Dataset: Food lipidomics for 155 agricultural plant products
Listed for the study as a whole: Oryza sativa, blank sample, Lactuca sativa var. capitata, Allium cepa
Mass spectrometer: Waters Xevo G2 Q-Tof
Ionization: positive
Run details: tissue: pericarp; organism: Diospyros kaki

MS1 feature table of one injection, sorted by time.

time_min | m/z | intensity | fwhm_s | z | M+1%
1.63 | 453.325 | 4.4e2 | 1 | - | -
1.63 | 128.109 | 3.6e2 | 1 | - | -
1.64 | 659.369 | 8.0e2 | 2 | - | -
1.64 | 425.357 | 3.7e2 | 2 | - | -
1.64 | 668.455 | 3.6e2 | 1 | - | -
1.64 | 426.378 | 3.5e2 | 2 | - | -
1.64 | 284.328 | 5.2e2 | 2 | - | -
1.64 | 169.129 | 3.3e2 | 4 | - | -
1.65 | 147.934 | 7.6e2 | 2 | - | -
1.65 | 149.024 | 7.1e2 | 2 | - | -
1.65 | 170.129 | 5.7e2 | 8 | - | -
1.65 | 445.364 | 3.6e2 | 3 | - | -
1.65 | 199.171 | 4.0e2 | 7 | - | -
1.65 | 149.931 | 7.1e2 | 7 | - | -
1.65 | 196.999 | 5.0e2 | 1 | - | -
1.66 | 621.401 | 5.3e2 | 2 | - | -
1.66 | 654.439 | 4.8e2 | 2 | - | -
1.67 | 190.959 | 7.5e2 | 21 | - | -
1.67 | 207.162 | 3.6e2 | 2 | - | -
1.68 | 458.354 | 4.7e2 | 2 | - | -
1.68 | 425.342 | 3.4e2 | 2 | - | -
1.70 | 189.159 | 4.9e2 | 2 | - | -
1.70 | 504.402 | 3.9e2 | 2 | - | -
1.71 | 149.936 | 8.6e2 | 1 | - | -
1.71 | 188.958 | 7.5e2 | 12 | - | -
1.72 | 197.004 | 4.1e2 | 2 | - | -
1.72 | 435.332 | 3.2e2 | 3 | - | -
1.73 | 617.391 | 6.8e2 | 5 | - | -
1.73 | 492.401 | 6.6e2 | 2 | - | -
1.73 | 538.353 | 5.9e2 | 2 | - | -
1.73 | 520.339 | 4.7e2 | 4 | - | -
1.73 | 171.149 | 7.7e2 | 1 | - | -
1.73 | 538.342 | 6.9e2 | 2 | - | -
1.73 | 1036.616 | 4.1e2 | 3 | 1 | 76
1.74 | 326.374 | 3.6e2 | 2 | - | -
1.74 | 438.334 | 9.5e2 | 1 | - | -
1.74 | 1471.996 | 7.6e2 | 3 | 1 | 57
1.74 | 453.336 | 4.6e2 | 5 | - | -
1.74 | 189.165 | 4.5e2 | 3 | - | -
1.74 | 208.182 | 3.5e2 | 2 | - | -
1.75 | 149.024 | 4.0e2 | 2 | - | -
1.75 | 967.698 | 7.0e2 | 3 | - | -
1.75 | 199.171 | 3.8e2 | 11 | - | -
1.76 | 438.351 | 7.8e2 | 1 | - | -
1.76 | 538.357 | 3.7e2 | 2 | - | -
1.77 | 1035.626 | 4.6e2 | 1 | - | -
1.77 | 1041.673 | 3.5e2 | 2 | - | -
1.77 | 147.931 | 7.0e2 | 2 | - | -
1.77 | 410.356 | 5.4e2 | 1 | - | -
1.78 | 427.352 | 6.5e2 | 2 | - | -
1.78 | 427.366 | 3.4e2 | 2 | - | -
1.78 | 149.020 | 3.3e2 | 2 | - | -
1.79 | 425.352 | 3.2e2 | 2 | - | -
1.79 | 128.107 | 3.2e2 | 5 | - | -
1.80 | 547.357 | 9.0e2 | 4 | 1 | 39
1.80 | 149.926 | 3.5e2 | 4 | - | -
1.80 | 547.365 | 1.0e3 | 5 | 1 | 34
1.80 | 560.345 | 6.0e2 | 3 | - | -
1.80 | 190.954 | 4.6e2 | 4 | - | -
1.81 | 620.410 | 7.6e2 | 2 | - | -
1.81 | 171.140 | 6.5e2 | 4 | - | -
1.82 | 472.378 | 8.6e2 | 4 | - | -
1.82 | 425.378 | 3.9e2 | 4 | - | -
1.82 | 468.382 | 3.2e2 | 3 | - | -
1.83 | 515.429 | 5.0e2 | 3 | - | -
1.84 | 513.400 | 7.8e2 | 5 | - | -
1.84 | 391.287 | 3.5e2 | 2 | - | -
1.85 | 486.390 | 8.4e2 | 4 | - | -
1.86 | 170.127 | 6.5e2 | 7 | - | -
1.86 | 171.146 | 6.3e2 | 4 | - | -
1.86 | 219.179 | 3.8e2 | 2 | - | -
1.87 | 542.418 | 4.0e2 | 5 | - | -
1.87 | 513.407 | 6.2e2 | 7 | - | -
1.88 | 391.336 | 5.5e2 | 1 | - | -
1.88 | 442.377 | 3.8e2 | 4 | - | -
1.88 | 111.093 | 3.4e2 | 2 | - | -
1.88 | 514.427 | 4.6e2 | 3 | - | -
1.88 | 203.180 | 4.4e2 | 1 | - | -
1.88 | 149.021 | 3.9e2 | 6 | - | -
1.88 | 424.357 | 3.3e2 | 4 | - | -
1.89 | 248.174 | 5.0e2 | 2 | - | -
1.89 | 249.188 | 4.8e2 | 2 | - | -
1.89 | 490.390 | 3.5e2 | 6 | - | -
1.89 | 247.165 | 3.3e2 | 5 | - | -
1.90 | 261.182 | 3.9e2 | 5 | - | -
1.90 | 188.963 | 3.7e2 | 3 | - | -
1.91 | 425.339 | 9.2e2 | 5 | 1 | 32
1.92 | 397.314 | 4.3e2 | 3 | - | -
1.93 | 353.267 | 1.1e3 | 6 | - | -
1.93 | 473.365 | 7.7e2 | 5 | - | -
1.93 | 505.406 | 6.6e2 | 3 | - | -
1.93 | 497.348 | 5.6e2 | 5 | - | -
1.93 | 189.162 | 3.3e2 | 5 | - | -
1.94 | 170.130 | 6.8e2 | 3 | - | -
1.94 | 635.389 | 6.4e2 | 6 | - | -
1.94 | 454.287 | 5.9e2 | 2 | - | -
1.94 | 261.222 | 5.0e2 | 3 | - | -
1.94 | 605.463 | 4.4e2 | 3 | - | -
1.94 | 453.335 | 3.8e2 | 5 | - | -
1.94 | 335.261 | 3.4e2 | 2 | - | -
1.96 | 147.928 | 5.8e2 | 3 | - | -
1.96 | 203.181 | 3.5e2 | 4 | - | -
1.96 | 471.347 | 7.2e2 | 4 | - | -
1.96 | 199.168 | 5.2e2 | 3 | - | -
1.96 | 473.356 | 4.5e2 | 1 | - | -
1.98 | 188.958 | 6.6e2 | 23 | - | -
1.99 | 275.256 | 3.6e2 | 3 | - | -
2.01 | 621.420 | 7.3e2 | 2 | - | -
2.01 | 523.359 | 6.2e2 | 4 | - | -
2.02 | 169.136 | 4.4e2 | 2 | - | -
2.02 | 149.024 | 4.0e2 | 8 | - | -
2.02 | 170.132 | 9.9e2 | 1 | - | -
2.03 | 480.303 | 4.4e2 | 5 | - | -
2.03 | 190.953 | 6.0e2 | 4 | - | -
2.03 | 171.154 | 3.5e2 | 2 | - | -
2.04 | 706.475 | 4.3e2 | 12 | - | -
2.05 | 642.374 | 7.6e2 | 1 | - | -
2.05 | 706.443 | 6.9e2 | 3 | - | -
2.05 | 189.162 | 3.6e2 | 1 | - | -
2.05 | 203.172 | 6.7e2 | 5 | - | -
2.05 | 652.459 | 4.1e2 | 2 | - | -
2.07 | 425.338 | 9.1e2 | 4 | - | -
2.07 | 692.442 | 4.9e2 | 7 | 1 | 47
2.07 | 602.405 | 4.4e2 | 8 | - | -
2.07 | 604.439 | 3.6e2 | 3 | - | -
2.08 | 679.466 | 9.6e2 | 6 | - | -
2.08 | 752.523 | 4.5e2 | 11 | 1 | 40
2.08 | 336.328 | 4.3e2 | 5 | - | -
2.09 | 427.360 | 8.9e2 | 8 | - | -
2.09 | 147.045 | 8.6e2 | 6 | - | -
2.09 | 677.439 | 7.0e2 | 9 | - | -
2.09 | 622.411 | 5.4e2 | 9 | - | -
2.09 | 707.473 | 4.5e2 | 9 | - | -
2.11 | 601.393 | 8.0e2 | 7 | - | -
2.11 | 391.336 | 5.1e2 | 8 | - | -
2.11 | 657.364 | 3.7e2 | 8 | - | -
2.12 | 1261.814 | 4.5e2 | 9 | - | -
2.12 | 249.195 | 3.5e2 | 3 | - | -
2.12 | 441.370 | 3.4e2 | 9 | - | -
2.14 | 312.362 | 6.7e2 | 5 | - | -
2.15 | 352.317 | 7.3e2 | 5 | 1 | 17
2.15 | 1261.771 | 5.6e2 | 6 | - | -
2.18 | 1131.768 | 5.5e2 | 3 | - | -
2.18 | 352.327 | 5.2e2 | 5 | - | -
2.19 | 439.359 | 4.8e2 | 6 | - | -
2.21 | 309.225 | 3.5e2 | 3 | - | -
2.23 | 179.071 | 3.6e2 | 8 | - | -
2.23 | 147.925 | 3.6e2 | 6 | - | -
2.24 | 190.958 | 6.5e2 | 23 | - | -
2.24 | 149.023 | 3.6e2 | 6 | - | -
2.27 | 171.150 | 5.7e2 | 15 | - | -
2.27 | 425.379 | 3.9e2 | 5 | - | -
2.29 | 185.119 | 4.1e2 | 5 | - | -
2.31 | 171.149 | 7.4e2 | 9 | - | -
2.32 | 170.129 | 6.4e2 | 18 | - | -
2.35 | 895.720 | 7.3e2 | 6 | - | -
2.35 | 163.147 | 7.0e2 | 8 | - | -
2.38 | 256.259 | 7.9e2 | 10 | - | -
2.38 | 188.955 | 6.5e2 | 9 | - | -
2.41 | 256.264 | 5.5e2 | 6 | 1 | 29
2.41 | 967.632 | 4.5e2 | 8 | - | -
2.41 | 443.386 | 4.0e2 | 7 | - | -
2.43 | 580.407 | 5.2e2 | 2 | - | -
2.44 | 149.930 | 9.0e2 | 9 | - | -
2.44 | 601.396 | 3.3e2 | 7 | - | -
2.44 | 391.288 | 5.0e2 | 2 | - | -
2.44 | 455.354 | 3.2e2 | 3 | - | -
2.44 | 440.347 | 5.2e2 | 2 | - | -
2.45 | 301.213 | 3.2e2 | 3 | - | -
2.48 | 149.021 | 6.3e2 | 3 | - | -
2.48 | 313.272 | 4.8e2 | 2 | - | -
2.50 | 425.377 | 4.0e2 | 2 | - | -
2.50 | 439.356 | 3.6e2 | 2 | - | -
2.50 | 313.276 | 3.3e2 | 2 | - | -
2.50 | 279.155 | 5.9e2 | 2 | - | -
2.50 | 135.080 | 8.4e2 | 2 | - | -
2.50 | 305.156 | 6.9e2 | 3 | - | -
2.50 | 605.442 | 3.6e2 | 3 | - | -
2.51 | 147.930 | 1.0e3 | 33 | - | -
2.52 | 170.127 | 8.3e2 | 4 | - | -
2.52 | 305.150 | 5.0e2 | 2 | - | -
2.52 | 271.275 | 4.7e2 | 3 | - | -
2.54 | 301.212 | 4.8e2 | 3 | - | -
2.56 | 439.358 | 7.0e2 | 5 | - | -
2.56 | 190.957 | 6.8e2 | 5 | - | -
2.56 | 441.362 | 3.7e2 | 4 | - | -
2.56 | 149.024 | 3.2e2 | 4 | - | -
2.57 | 601.417 | 3.9e2 | 3 | - | -
2.58 | 169.135 | 3.5e2 | 4 | - | -
2.59 | 371.108 | 4.5e2 | 2 | - | -
2.59 | 357.299 | 4.0e2 | 2 | - | -
2.59 | 283.275 | 3.2e2 | 2 | - | -
2.59 | 437.337 | 5.2e2 | 2 | 1 | 27
2.59 | 271.271 | 4.8e2 | 5 | - | -
2.60 | 437.343 | 6.5e2 | 4 | - | -
2.60 | 301.217 | 6.1e2 | 3 | - | -
2.60 | 147.934 | 6.0e2 | 4 | - | -
2.60 | 595.432 | 4.0e2 | 2 | - | -
2.61 | 567.381 | 5.7e2 | 2 | - | -
2.61 | 594.413 | 4.0e2 | 3 | - | -
2.63 | 190.958 | 7.3e2 | 8 | - | -
2.63 | 455.359 | 5.6e2 | 2 | - | -
2.63 | 328.320 | 5.4e2 | 3 | 1 | 29
2.63 | 188.962 | 4.3e2 | 2 | - | -
2.63 | 171.145 | 5.1e2 | 2 | - | -
2.64 | 567.388 | 4.4e2 | 3 | - | -
2.65 | 199.169 | 3.4e2 | 2 | - | -
2.65 | 147.932 | 7.5e2 | 3 | - | -
2.65 | 1270.831 | 4.0e2 | 2 | - | -
2.66 | 271.272 | 4.9e2 | 4 | 1 | 18
2.66 | 281.214 | 4.0e2 | 3 | - | -
2.67 | 170.126 | 7.6e2 | 5 | - | -
2.67 | 171.150 | 7.0e2 | 5 | - | -
2.67 | 149.025 | 3.8e2 | 2 | - | -
2.68 | 169.132 | 5.1e2 | 4 | - | -
2.68 | 128.107 | 4.2e2 | 8 | - | -
2.68 | 149.931 | 9.0e2 | 7 | - | -
2.71 | 600.424 | 4.9e2 | 3 | - | -
2.71 | 566.396 | 4.6e2 | 1 | - | -
2.71 | 601.421 | 4.1e2 | 3 | - | -
2.71 | 149.021 | 5.6e2 | 1 | - | -
2.71 | 193.158 | 3.5e2 | 4 | - | -
2.72 | 328.311 | 6.2e2 | 3 | - | -
2.72 | 444.374 | 3.4e2 | 2 | - | -
2.73 | 149.929 | 9.0e2 | 2 | - | -
2.73 | 407.336 | 3.6e2 | 1 | - | -
2.74 | 566.382 | 6.6e2 | 2 | - | -
2.76 | 169.132 | 6.0e2 | 2 | - | -
2.76 | 170.130 | 6.1e2 | 3 | - | -
2.77 | 149.925 | 7.8e2 | 2 | - | -
2.77 | 586.425 | 3.6e2 | 3 | - | -
2.79 | 149.933 | 5.9e2 | 2 | - | -
2.79 | 188.961 | 6.8e2 | 2 | - | -
2.80 | 190.957 | 7.2e2 | 6 | - | -
2.80 | 199.172 | 3.8e2 | 3 | - | -
2.81 | 171.150 | 6.9e2 | 10 | - | -
2.81 | 328.317 | 6.8e2 | 3 | - | -
2.81 | 587.438 | 3.7e2 | 2 | - | -
2.82 | 391.282 | 4.5e2 | 4 | - | -
2.83 | 169.135 | 5.1e2 | 5 | - | -
2.84 | 328.323 | 3.5e2 | 3 | - | -
2.84 | 129.099 | 3.3e2 | 2 | - | -
2.85 | 634.451 | 7.4e2 | 3 | 1 | 39
2.85 | 289.215 | 7.1e2 | 1 | - | -
2.85 | 649.468 | 5.0e2 | 2 | - | -
2.85 | 586.445 | 3.6e2 | 2 | - | -
2.85 | 193.158 | 3.3e2 | 2 | - | -
2.85 | 219.173 | 3.2e2 | 2 | - | -
2.86 | 393.350 | 8.8e2 | 4 | - | -
2.87 | 662.481 | 8.1e2 | 3 | - | -
2.87 | 648.458 | 6.8e2 | 3 | - | -
2.87 | 190.954 | 5.7e2 | 3 | - | -
2.87 | 585.435 | 4.8e2 | 1 | - | -
2.87 | 690.494 | 3.9e2 | 3 | - | -
2.87 | 205.194 | 3.4e2 | 3 | - | -
2.87 | 192.181 | 4.5e2 | 2 | - | -
2.88 | 391.286 | 7.4e2 | 3 | - | -
2.88 | 247.169 | 5.9e2 | 2 | - | -
2.88 | 171.143 | 3.3e2 | 3 | - | -
2.88 | 191.182 | 7.2e2 | 2 | - | -
2.88 | 199.169 | 3.6e2 | 7 | - | -
2.89 | 566.386 | 7.0e2 | 3 | - | -
2.89 | 169.133 | 3.6e2 | 2 | - | -
2.89 | 205.197 | 3.3e2 | 2 | - | -
2.91 | 111.090 | 3.4e2 | 2 | - | -
2.93 | 147.932 | 8.6e2 | 7 | - | -
2.93 | 190.952 | 5.3e2 | 3 | - | -
2.93 | 188.958 | 9.5e2 | 2 | - | -
2.94 | 585.432 | 3.2e2 | 2 | - | -
2.95 | 586.428 | 5.8e2 | 4 | - | -
2.95 | 1254.815 | 6.6e2 | 3 | - | -
2.95 | 170.127 | 5.4e2 | 3 | - | -
2.96 | 600.414 | 5.0e2 | 1 | 1 | 45
2.96 | 129.102 | 4.4e2 | 2 | - | -
2.96 | 188.955 | 8.5e2 | 3 | - | -
2.96 | 147.928 | 8.0e2 | 5 | - | -
2.96 | 586.447 | 3.6e2 | 3 | - | -
2.97 | 311.312 | 6.4e2 | 4 | - | -
2.97 | 441.375 | 3.6e2 | 2 | - | -
2.97 | 1237.799 | 3.4e2 | 2 | - | -
2.97 | 782.609 | 5.5e2 | 2 | - | -
2.97 | 566.390 | 4.3e2 | 1 | - | -
2.98 | 1254.793 | 6.1e2 | 3 | - | -
2.99 | 646.491 | 3.9e2 | 3 | - | -
2.99 | 445.375 | 3.8e2 | 3 | - | -
2.99 | 170.127 | 9.6e2 | 1 | - | -
2.99 | 447.383 | 5.3e2 | 2 | - | -
3.00 | 602.435 | 3.3e2 | 2 | - | -
3.01 | 170.129 | 5.2e2 | 1 | - | -
3.02 | 586.451 | 6.4e2 | 2 | - | -
3.02 | 587.434 | 4.4e2 | 5 | - | -
3.03 | 646.481 | 4.1e2 | 2 | - | -
3.03 | 141.089 | 3.4e2 | 2 | - | -
3.04 | 310.303 | 7.8e2 | 3 | - | -
3.04 | 169.128 | 4.7e2 | 3 | - | -
3.04 | 450.357 | 1.0e3 | 2 | - | -
3.04 | 587.444 | 3.3e2 | 2 | - | -
3.05 | 190.954 | 6.0e2 | 6 | - | -
3.05 | 567.407 | 3.4e2 | 2 | - | -
3.05 | 128.104 | 4.1e2 | 7 | - | -
3.05 | 114.089 | 3.2e2 | 4 | - | -
3.07 | 566.383 | 3.7e2 | 7 | - | -
3.07 | 414.270 | 3.2e2 | 2 | - | -
3.08 | 188.950 | 5.9e2 | 4 | - | -
3.09 | 584.418 | 1.1e3 | 3 | - | -
3.09 | 190.958 | 1.1e3 | 4 | - | -
3.09 | 280.158 | 5.8e2 | 4 | - | -
3.11 | 451.354 | 7.5e2 | 3 | - | -
3.11 | 1254.830 | 7.1e2 | 6 | 1 | 85
3.11 | 422.330 | 7.0e2 | 6 | - | -
3.11 | 449.333 | 5.8e2 | 5 | - | -
3.11 | 309.218 | 3.2e2 | 3 | - | -
3.12 | 191.071 | 8.0e2 | 4 | - | -
3.12 | 251.128 | 7.3e2 | 4 | - | -
3.13 | 569.432 | 3.6e2 | 9 | - | -
3.14 | 437.347 | 5.5e2 | 8 | - | -
3.15 | 736.496 | 6.9e2 | 3 | - | -
3.15 | 584.426 | 4.4e2 | 5 | - | -
3.15 | 394.299 | 4.2e2 | 2 | - | -
3.15 | 566.371 | 3.8e2 | 8 | - | -
3.16 | 170.129 | 8.1e2 | 6 | - | -
3.16 | 646.493 | 4.7e2 | 3 | - | -
3.16 | 371.221 | 3.5e2 | 3 | - | -
3.17 | 139.123 | 6.2e2 | 2 | - | -
3.17 | 395.368 | 5.0e2 | 2 | - | -
3.17 | 156.130 | 3.3e2 | 2 | - | -
3.18 | 597.408 | 5.7e2 | 3 | - | -
3.18 | 592.453 | 4.0e2 | 3 | - | -
3.18 | 1237.813 | 7.0e2 | 5 | - | -
3.18 | 597.419 | 3.4e2 | 4 | - | -
3.19 | 585.422 | 5.3e2 | 2 | - | -
3.20 | 1254.848 | 3.2e2 | 1 | - | -
3.20 | 1255.846 | 4.4e2 | 2 | - | -
3.21 | 856.525 | 9.6e2 | 3 | 1 | 53
3.21 | 169.132 | 4.3e2 | 5 | - | -
3.21 | 461.361 | 4.0e2 | 2 | - | -
3.21 | 209.078 | 5.0e2 | 3 | - | -
3.21 | 425.376 | 3.2e2 | 2 | - | -
3.21 | 587.436 | 8.3e2 | 5 | - | -
3.21 | 1238.792 | 5.6e2 | 7 | - | -
3.21 | 450.355 | 5.2e2 | 2 | - | -
3.21 | 209.082 | 4.4e2 | 5 | - | -
3.22 | 413.271 | 7.1e2 | 2 | - | -
3.22 | 647.502 | 3.6e2 | 3 | - | -
3.22 | 171.149 | 9.8e2 | 4 | - | -
3.22 | 395.366 | 4.1e2 | 1 | - | -
3.22 | 646.500 | 4.0e2 | 2 | - | -
3.23 | 188.957 | 6.6e2 | 9 | - | -
3.23 | 393.283 | 5.2e2 | 2 | - | -
3.24 | 371.319 | 8.0e2 | 3 | - | -
3.24 | 118.084 | 3.4e2 | 1 | - | -
3.26 | 383.366 | 4.5e2 | 4 | - | -
3.26 | 646.482 | 3.2e2 | 4 | - | -
3.27 | 585.417 | 1.0e3 | 3 | - | -
3.27 | 587.464 | 3.8e2 | 2 | - | -
3.27 | 207.159 | 3.3e2 | 2 | - | -
3.27 | 584.423 | 6.8e2 | 3 | - | -
3.27 | 585.447 | 4.8e2 | 2 | - | -
3.27 | 595.471 | 3.8e2 | 2 | - | -
3.28 | 832.529 | 8.8e2 | 3 | - | -
3.29 | 461.371 | 4.5e2 | 2 | - | -
3.29 | 598.421 | 6.1e2 | 3 | 1 | 34
3.29 | 606.476 | 4.7e2 | 2 | - | -
3.29 | 128.108 | 4.0e2 | 6 | - | -
3.29 | 312.326 | 6.3e2 | 5 | - | -
3.30 | 255.210 | 6.7e2 | 2 | - | -
3.30 | 569.433 | 5.1e2 | 4 | - | -
3.30 | 149.928 | 8.8e2 | 2 | - | -
3.31 | 392.289 | 9.1e2 | 3 | - | -
3.31 | 739.510 | 3.6e2 | 4 | - | -
3.32 | 170.128 | 7.6e2 | 3 | - | -
3.32 | 188.955 | 5.6e2 | 5 | - | -
3.32 | 199.173 | 3.9e2 | 4 | - | -
3.34 | 429.379 | 3.5e2 | 4 | - | -
3.35 | 321.314 | 9.1e2 | 4 | - | -
3.35 | 155.113 | 3.4e2 | 5 | - | -
3.36 | 450.353 | 5.6e2 | 10 | - | -
3.36 | 279.165 | 4.9e2 | 3 | - | -
3.38 | 608.487 | 5.2e2 | 6 | - | -
3.40 | 858.535 | 9.9e2 | 5 | - | -
3.41 | 615.403 | 8.3e2 | 5 | - | -
3.42 | 445.369 | 5.4e2 | 5 | - | -
3.42 | 190.954 | 5.2e2 | 5 | - | -
3.42 | 171.153 | 4.6e2 | 3 | - | -
3.44 | 128.109 | 4.6e2 | 6 | - | -
3.44 | 183.151 | 3.4e2 | 7 | - | -
3.44 | 570.428 | 4.0e2 | 8 | - | -
3.45 | 392.291 | 7.1e2 | 3 | - | -
3.45 | 351.266 | 3.7e2 | 2 | - | -
3.45 | 188.958 | 6.2e2 | 12 | - | -
3.45 | 170.130 | 9.3e2 | 4 | - | -
3.45 | 190.959 | 6.5e2 | 14 | - | -
3.45 | 392.278 | 4.3e2 | 5 | - | -
3.45 | 584.420 | 4.2e2 | 3 | - | -
3.46 | 463.367 | 5.8e2 | 1 | - | -
3.46 | 420.320 | 5.7e2 | 6 | - | -
3.46 | 1239.811 | 3.7e2 | 2 | - | -
3.46 | 169.135 | 5.3e2 | 8 | - | -
3.46 | 478.392 | 3.3e2 | 2 | - | -
3.47 | 586.434 | 8.3e2 | 1 | - | -
